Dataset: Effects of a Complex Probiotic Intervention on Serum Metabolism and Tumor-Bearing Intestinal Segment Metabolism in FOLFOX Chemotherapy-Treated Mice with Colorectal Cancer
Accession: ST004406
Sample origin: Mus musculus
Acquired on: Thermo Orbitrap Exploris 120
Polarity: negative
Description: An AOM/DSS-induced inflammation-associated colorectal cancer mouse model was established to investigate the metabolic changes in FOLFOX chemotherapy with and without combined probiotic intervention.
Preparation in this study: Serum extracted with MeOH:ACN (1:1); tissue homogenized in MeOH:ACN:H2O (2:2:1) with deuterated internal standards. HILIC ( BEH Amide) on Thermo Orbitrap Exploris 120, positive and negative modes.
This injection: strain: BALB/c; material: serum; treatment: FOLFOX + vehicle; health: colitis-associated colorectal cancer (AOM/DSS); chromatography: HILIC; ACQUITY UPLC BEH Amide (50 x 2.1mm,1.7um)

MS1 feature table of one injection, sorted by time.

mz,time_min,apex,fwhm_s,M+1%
523.253,2.27,7.7e4,4,-
316.994,2.27,6.9e4,4,-
371.048,2.27,6.6e4,3,-
385.997,2.27,6.2e4,3,-
142.975,2.27,5.1e4,5,-
302.098,2.27,4.6e4,4,-
325.064,2.27,4.4e4,4,-
189.113,2.27,4.4e4,4,-
187.009,2.27,4.3e4,4,-
287.068,2.27,3.7e4,3,-
130.014,2.27,3.5e4,13,-
115.076,2.27,3.4e4,10,-
143.071,2.27,2.8e4,10,-
206.020,2.27,2.7e4,16,-
79.957,2.27,2.4e4,6,-
249.185,2.28,4.6e4,4,-
233.154,2.29,8.7e4,62,-
211.946,2.29,8.2e4,11,-
570.376,2.29,8.0e4,3,-
599.318,2.29,5.0e4,3,-
170.833,2.29,4.6e4,20,-
697.355,2.29,4.5e4,3,-
111.008,2.29,3.4e4,12,-
335.078,2.29,3.4e4,7,-
182.929,2.29,2.9e4,4,-
269.150,2.29,2.6e4,11,-
135.971,2.29,2.6e4,18,-
873.700,2.29,2.6e4,9,-
192.856,2.30,4.1e4,16,-
293.211,2.30,2.5e4,19,-
357.213,2.32,3.8e5,3,17
167.013,2.32,1.6e5,3,-
216.055,2.32,1.4e5,8,-
307.154,2.32,6.0e4,5,-
255.046,2.32,4.1e4,24,-
263.164,2.32,3.9e4,5,-
119.035,2.33,3.5e5,12,-
145.014,2.33,2.0e5,10,-
843.656,2.33,7.9e4,4,-
220.064,2.33,5.5e4,3,-
